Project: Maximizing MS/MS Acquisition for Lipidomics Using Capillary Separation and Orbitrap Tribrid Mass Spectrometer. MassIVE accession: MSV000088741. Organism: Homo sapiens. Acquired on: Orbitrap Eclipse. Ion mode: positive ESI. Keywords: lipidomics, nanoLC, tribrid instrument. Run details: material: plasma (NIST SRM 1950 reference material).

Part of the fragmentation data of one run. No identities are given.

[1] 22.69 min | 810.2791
- 86.0960 [5]
- 184.0728 [100]
- 185.0765 [11]
- 186.0765 [10]
- 550.4909 [17]
- 598.0670 [5]
- 810.2801 [12]

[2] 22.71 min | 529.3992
- 104.1067 [73]
- 105.1102 [16]
- 184.0731 [100]
- 185.0767 [21]
- 304.1986 [5]
- 369.3009 [10]
- 429.7361 [4]
- 469.8267 [4]
- 512.3902 [7]

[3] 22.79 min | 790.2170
- 184.0730 [85]
- 185.0766 [11]
- 230.2113 [98]
- 231.2147 [100]

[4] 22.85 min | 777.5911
- 86.0963 [9]
- 146.9819 [5]
- 184.0732 [100]
- 185.0775 [4]
- 594.4599 [9]

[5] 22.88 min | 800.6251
- 86.0960 [20]
- 146.9811 [48]
- 184.0726 [17]
- 311.2576 [7]
- 381.2997 [7]
- 382.3029 [9]
- 383.3058 [6]
- 597.4863 [9]
- 619.4687 [100]
- 743.4601 [18]

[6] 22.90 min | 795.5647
- 86.0962 [8]
- 162.9556 [7]
- 184.0732 [100]
- 185.0765 [29]
- 186.0777 [20]

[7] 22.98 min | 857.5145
- 184.0729 [55]
- 185.0761 [7]
- 283.0189 [100]
- 575.5032 [17]
- 597.4840 [5]

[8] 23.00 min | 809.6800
- 86.0962 [5]
- 184.0735 [100]
- 185.0766 [21]
- 186.0777 [14]

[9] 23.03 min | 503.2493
- 254.9988 [26]
- 268.9780 [21]
- 270.9933 [16]
- 337.0768 [100]
- 339.0927 [17]
- 353.0720 [18]
- 403.1613 [9]
- 419.1548 [86]
- 421.1705 [37]
- 503.2479 [42]

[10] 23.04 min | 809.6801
- 86.0962 [5]
- 184.0731 [100]
- 185.0765 [24]
- 186.0777 [12]

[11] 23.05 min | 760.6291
- 86.0960 [5]
- 146.9813 [7]
- 184.0732 [100]
- 185.0767 [12]
- 186.0772 [13]
- 577.5668 [21]

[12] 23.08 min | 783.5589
- 86.0963 [4]
- 184.0735 [100]
- 185.0766 [34]
- 186.0777 [25]

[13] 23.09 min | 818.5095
- 86.0962 [15]
- 162.9554 [20]
- 184.0731 [100]
- 759.4384 [11]

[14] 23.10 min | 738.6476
- 184.0731 [100]
- 185.0763 [14]
- 311.2592 [4]
- 598.4948 [8]

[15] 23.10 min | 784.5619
- 86.0962 [5]
- 184.0732 [100]
- 185.0766 [37]
- 186.0777 [39]
- 187.0807 [8]

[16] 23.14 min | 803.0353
- 86.0960 [20]
- 146.9811 [53]
- 313.2727 [7]
- 598.4908 [8]
- 619.4698 [20]
- 620.4727 [100]
- 744.4658 [22]

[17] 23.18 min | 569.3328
- 240.9825 [15]
- 254.9619 [24]
- 323.0612 [71]
- 339.0561 [22]
- 405.1389 [100]
- 407.1552 [18]
- 457.2852 [22]
- 487.2172 [45]
- 489.2325 [17]
- 513.3483 [53]

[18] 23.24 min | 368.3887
- 73.0469 [7]
- 91.0575 [5]
- 130.1590 [6]
- 149.0448 [100]
- 167.0554 [58]
- 225.0425 [5]
- 281.0510 [18]
- 299.0617 [29]
- 327.0779 [7]

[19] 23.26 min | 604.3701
- 118.1091 [5]
- 344.8622 [4]
- 427.2517 [35]
- 428.2540 [100]
- 488.2306 [6]
- 583.4539 [5]

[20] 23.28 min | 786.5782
- 86.0962 [5]
- 184.0732 [100]
- 185.0765 [39]
- 186.0776 [40]
- 187.0807 [8]

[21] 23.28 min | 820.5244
- 86.0962 [46]
- 162.9553 [100]
- 184.0729 [88]
- 185.0770 [10]
- 186.0759 [4]
- 599.5038 [8]
- 637.4620 [8]
- 761.4514 [34]
- 790.0588 [5]
- 820.5219 [12]

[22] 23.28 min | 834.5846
- 86.0965 [5]
- 184.0732 [100]
- 185.0766 [17]
- 186.0776 [6]
- 222.0896 [5]
- 576.5074 [4]

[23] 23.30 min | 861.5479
- 81.0703 [17]
- 139.9405 [16]
- 184.0728 [75]
- 189.8622 [20]
- 351.6870 [17]
- 366.8244 [20]
- 377.6894 [18]
- 601.5208 [100]
- 625.6188 [18]
- 725.5496 [18]

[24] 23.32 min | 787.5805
- 86.0962 [5]
- 124.9996 [4]
- 184.0732 [100]
- 185.0764 [43]
- 186.0778 [47]
- 187.0809 [15]
- 188.0825 [5]

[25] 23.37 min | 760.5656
- 86.0962 [5]
- 184.0732 [100]
- 185.0765 [24]
- 186.0777 [26]
- 187.0807 [7]

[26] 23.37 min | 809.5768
- 86.0962 [5]
- 184.0732 [100]
- 185.0765 [28]
- 186.0777 [17]

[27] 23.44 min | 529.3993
- 104.1066 [71]
- 105.1102 [11]
- 184.0729 [100]
- 185.0763 [24]
- 369.3015 [6]
- 512.3898 [5]

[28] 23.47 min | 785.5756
- 86.0962 [4]
- 184.0732 [100]
- 185.0764 [34]
- 186.0776 [25]

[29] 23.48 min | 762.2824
- 184.0726 [100]
- 223.0625 [15]
- 285.0092 [21]
- 299.0609 [18]
- 355.0694 [53]
- 356.0692 [26]
- 357.0671 [45]
- 389.0002 [25]
- 477.0139 [17]
- 495.0239 [25]

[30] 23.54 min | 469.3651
- 70.9556 [5]
- 78.9958 [6]
- 80.1079 [6]
- 86.0959 [7]
- 87.9181 [6]
- 111.0437 [10]
- 203.0682 [8]
- 205.8830 [7]
- 469.3648 [100]

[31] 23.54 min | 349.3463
- 69.0698 [38]
- 71.0851 [35]
- 81.0695 [54]
- 83.0489 [60]
- 83.0852 [83]
- 93.0694 [43]
- 95.0850 [49]
- 181.1571 [34]
- 223.2048 [33]
- 224.2086 [100]

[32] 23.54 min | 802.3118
- 86.0960 [20]
- 146.9812 [39]
- 184.0726 [30]
- 313.2722 [6]
- 597.4870 [8]
- 619.4687 [100]
- 743.4604 [19]

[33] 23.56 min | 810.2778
- 86.0960 [7]
- 184.0729 [100]
- 185.0761 [13]
- 458.0837 [4]
- 624.8763 [4]

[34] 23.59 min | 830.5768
- 86.0964 [9]
- 95.0855 [4]
- 146.9816 [12]
- 184.0731 [100]
- 570.5462 [66]
- 647.4949 [18]
- 771.4848 [4]

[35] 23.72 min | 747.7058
- 184.0733 [100]
- 185.0765 [25]
- 186.0777 [20]

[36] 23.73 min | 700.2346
- 73.0471 [16]
- 223.0639 [17]
- 281.0517 [12]
- 285.0099 [26]
- 299.0619 [31]
- 341.0184 [11]
- 355.0700 [100]
- 359.0285 [34]
- 371.1016 [17]
- 429.0887 [14]

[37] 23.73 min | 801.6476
- 86.0962 [7]
- 146.9818 [5]
- 184.0732 [100]
- 185.0765 [13]
- 619.4722 [12]

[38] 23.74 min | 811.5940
- 86.0962 [6]
- 184.0732 [100]
- 185.0764 [31]
- 186.0776 [22]

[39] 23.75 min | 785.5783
- 86.0962 [6]
- 184.0732 [100]
- 185.0765 [32]
- 186.0777 [24]

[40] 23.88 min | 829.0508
- 86.0962 [22]
- 146.9816 [46]
- 184.0727 [9]
- 624.5071 [12]
- 645.4855 [20]
- 646.4889 [100]
- 770.4833 [17]

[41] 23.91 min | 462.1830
- 73.0465 [36]
- 91.0569 [23]
- 149.0442 [56]
- 167.0547 [37]
- 221.0838 [69]
- 239.0942 [53]
- 299.0615 [26]
- 341.0174 [36]
- 359.0280 [100]
- 429.0882 [22]

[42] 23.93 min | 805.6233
- 86.0963 [9]
- 146.9816 [17]
- 184.0731 [100]
- 600.5061 [4]
- 622.4879 [19]
- 746.4793 [5]

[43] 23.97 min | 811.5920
- 86.0962 [6]
- 184.0732 [100]
- 185.0765 [32]
- 186.0777 [24]

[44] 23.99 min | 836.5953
- 86.0962 [7]
- 184.0731 [100]
- 185.0765 [33]
- 186.0775 [31]
- 187.0807 [5]

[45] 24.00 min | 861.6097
- 86.0964 [6]
- 184.0732 [100]
- 185.0766 [25]
- 186.0783 [14]
- 601.5224 [9]

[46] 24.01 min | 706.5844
- 184.0732 [100]
- 185.0765 [33]
- 186.0778 [30]
- 187.0807 [5]

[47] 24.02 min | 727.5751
- 86.0963 [9]
- 146.9815 [16]
- 184.0732 [100]
- 543.4953 [7]
- 544.4988 [23]
- 603.4767 [5]
- 668.4919 [14]

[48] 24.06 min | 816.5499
- 86.0964 [28]
- 146.9817 [46]
- 184.0732 [100]
- 327.2896 [6]
- 487.2217 [4]
- 611.5029 [8]
- 633.4856 [96]
- 757.4822 [22]
- 816.5551 [11]

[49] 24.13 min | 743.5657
- 86.0964 [4]
- 184.0732 [100]
- 185.0766 [15]
- 570.5497 [4]
- 571.5536 [46]

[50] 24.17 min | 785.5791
- 86.0962 [5]
- 184.0731 [100]
- 185.0765 [33]
- 186.0777 [20]

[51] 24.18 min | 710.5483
- 86.0963 [4]
- 184.0731 [100]
- 185.0765 [48]
- 186.0776 [55]
- 187.0804 [15]
- 252.2694 [4]
- 264.2685 [37]

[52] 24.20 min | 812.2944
- 86.0962 [9]
- 146.9817 [18]
- 184.0731 [100]
- 185.0769 [13]
- 186.0772 [12]
- 629.4929 [11]
- 753.4864 [5]
- 812.2945 [27]

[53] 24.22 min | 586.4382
- 419.2538 [11]
- 420.2565 [13]
- 474.3120 [6]
- 475.3159 [52]
- 476.3191 [100]
- 531.3784 [15]
- 532.3821 [65]

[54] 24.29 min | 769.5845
- 86.0962 [5]
- 184.0731 [100]
- 185.0764 [25]
- 186.0777 [16]

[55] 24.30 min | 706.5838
- 184.0733 [100]
- 185.0765 [16]
- 186.0776 [14]

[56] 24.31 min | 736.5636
- 86.0962 [5]
- 184.0731 [100]
- 185.0765 [46]
- 186.0776 [50]
- 187.0808 [13]

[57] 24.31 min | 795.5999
- 86.0962 [6]
- 184.0731 [100]
- 185.0765 [21]
- 186.0777 [11]
- 196.0732 [6]

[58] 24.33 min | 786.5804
- 86.0962 [7]
- 184.0732 [100]
- 185.0765 [41]
- 186.0777 [41]
- 187.0807 [9]

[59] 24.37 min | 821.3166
- 86.0962 [10]
- 124.9995 [4]
- 162.9555 [6]
- 184.0731 [100]
- 185.0762 [13]

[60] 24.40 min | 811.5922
- 86.0961 [7]
- 184.0731 [100]
- 185.0764 [33]
- 186.0775 [24]

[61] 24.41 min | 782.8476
- 86.0966 [41]
- 125.0001 [15]
- 184.0735 [100]

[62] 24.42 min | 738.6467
- 86.0962 [4]
- 184.0732 [100]
- 185.0764 [26]
- 186.0775 [10]

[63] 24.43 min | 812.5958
- 86.0962 [8]
- 184.0732 [100]
- 185.0765 [38]
- 186.0777 [37]
- 187.0809 [9]

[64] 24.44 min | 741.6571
- 86.0962 [5]
- 184.0732 [100]
- 185.0764 [38]
- 186.0776 [29]

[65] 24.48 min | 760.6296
- 86.0964 [14]
- 146.9817 [8]
- 184.0732 [100]
- 185.0766 [35]
- 186.0777 [27]
- 577.5627 [8]
- 578.5664 [50]
- 702.5584 [21]

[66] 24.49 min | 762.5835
- 86.0965 [20]
- 146.9815 [12]
- 184.0731 [100]
- 185.0765 [42]
- 186.0777 [46]
- 187.0804 [10]
- 577.5622 [11]
- 578.5640 [22]
- 579.5684 [83]
- 703.5598 [38]

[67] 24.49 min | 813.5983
- 86.0962 [9]
- 184.0731 [100]
- 185.0764 [47]
- 186.0777 [56]
- 187.0808 [20]
- 188.0826 [7]

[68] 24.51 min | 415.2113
- 73.0464 [82]
- 91.0569 [54]
- 119.0849 [100]
- 151.0746 [6]
- 326.9651 [8]
- 344.9760 [63]

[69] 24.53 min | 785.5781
- 86.0962 [5]
- 184.0732 [100]
- 185.0764 [32]
- 186.0776 [23]

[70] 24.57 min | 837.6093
- 86.0963 [5]
- 184.0730 [100]
- 185.0763 [30]
- 186.0777 [18]

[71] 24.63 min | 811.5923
- 86.0962 [5]
- 184.0732 [100]
- 185.0765 [34]
- 186.0776 [22]

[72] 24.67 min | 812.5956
- 86.0962 [10]
- 184.0731 [100]
- 185.0764 [32]
- 186.0775 [33]
- 187.0807 [7]

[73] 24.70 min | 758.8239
- 71.0731 [7]
- 86.0965 [100]
- 104.1071 [5]
- 124.9999 [30]
- 184.0733 [90]

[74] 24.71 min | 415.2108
- 73.0465 [61]
- 91.0569 [39]
- 119.0849 [100]
- 326.9633 [7]
- 344.9756 [52]

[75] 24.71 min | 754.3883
- 184.0730 [100]
- 570.5499 [36]

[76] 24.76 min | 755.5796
- 184.0731 [100]
- 185.0765 [16]
- 315.3104 [7]

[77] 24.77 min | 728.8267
- 79.8908 [5]
- 183.9300 [4]
- 184.0729 [100]
- 468.7550 [5]
- 471.4483 [5]

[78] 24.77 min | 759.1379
- 86.0962 [5]
- 184.0733 [100]
- 185.0764 [25]
- 186.0775 [11]

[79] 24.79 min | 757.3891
- 184.0731 [100]
- 185.0762 [16]
- 315.3091 [6]

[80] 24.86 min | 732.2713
- 184.0732 [100]
- 286.2740 [26]
- 732.2689 [13]

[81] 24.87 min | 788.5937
- 86.0962 [7]
- 184.0732 [100]
- 185.0765 [45]
- 186.0777 [47]
- 187.0808 [10]

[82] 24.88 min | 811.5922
- 86.0962 [7]
- 184.0732 [100]
- 185.0764 [31]
- 186.0777 [22]

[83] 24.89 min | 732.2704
- 184.0730 [100]
- 185.0763 [15]
- 286.2739 [7]
- 287.2772 [13]

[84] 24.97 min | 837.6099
- 86.0963 [4]
- 124.9995 [5]
- 184.0731 [100]
- 185.0764 [27]
- 186.0774 [15]

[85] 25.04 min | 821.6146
- 86.0962 [6]
- 184.0731 [100]
- 185.0765 [25]
- 186.0779 [12]

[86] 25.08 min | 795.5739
- 86.0962 [6]
- 184.0732 [100]
- 185.0765 [27]
- 186.0776 [17]

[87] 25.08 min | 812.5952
- 86.0962 [21]
- 146.9815 [29]
- 184.0731 [100]
- 185.0766 [30]
- 186.0774 [33]
- 187.0807 [6]
- 609.5258 [10]
- 631.5081 [35]
- 755.4997 [35]

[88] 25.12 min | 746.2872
- 146.9817 [14]
- 184.0732 [18]
- 286.2739 [59]
- 287.2771 [100]
- 623.4982 [8]

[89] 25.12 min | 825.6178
- 86.0964 [6]
- 184.0732 [100]
- 185.0766 [16]
- 186.0773 [5]

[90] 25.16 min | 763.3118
- 184.0726 [10]
- 286.2738 [66]
- 287.2771 [100]
- 747.2892 [15]

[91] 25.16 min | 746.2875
- 146.9816 [8]
- 184.0731 [25]
- 185.0764 [6]
- 286.2740 [29]
- 287.2772 [100]
- 288.2802 [93]
- 624.5019 [4]

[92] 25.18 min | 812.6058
- 86.0962 [6]
- 184.0732 [100]
- 185.0765 [28]
- 186.0777 [18]

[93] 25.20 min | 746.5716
- 146.9817 [28]
- 184.0733 [80]
- 185.0766 [20]
- 186.0778 [8]
- 286.2743 [31]
- 287.2776 [100]
- 288.2804 [99]
- 602.5241 [4]
- 624.5035 [15]

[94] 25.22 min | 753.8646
- 86.0966 [42]
- 125.0000 [12]
- 184.0734 [100]

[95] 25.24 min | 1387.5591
- 109.9376 [54]
- 236.8268 [82]
- 241.9642 [80]
- 249.8522 [79]
- 291.1151 [91]
- 554.9780 [100]
- 679.5594 [93]
- 923.1031 [92]

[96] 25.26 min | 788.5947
- 86.0961 [8]
- 184.0732 [100]
- 185.0764 [45]
- 186.0776 [45]
- 187.0806 [10]

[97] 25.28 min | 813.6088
- 86.0962 [8]
- 184.0731 [100]
- 185.0765 [32]
- 186.0777 [22]

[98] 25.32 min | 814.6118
- 86.0961 [14]
- 124.9998 [5]
- 146.9815 [20]
- 184.0730 [100]
- 185.0762 [41]
- 186.0774 [41]
- 187.0804 [9]
- 631.5068 [6]
- 755.5030 [11]

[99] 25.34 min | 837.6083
- 86.0960 [10]
- 124.9994 [6]
- 184.0725 [100]
- 185.0759 [31]
- 186.0772 [19]

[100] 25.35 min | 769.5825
- 86.0962 [6]
- 184.0733 [100]
- 185.0765 [34]
- 186.0776 [23]
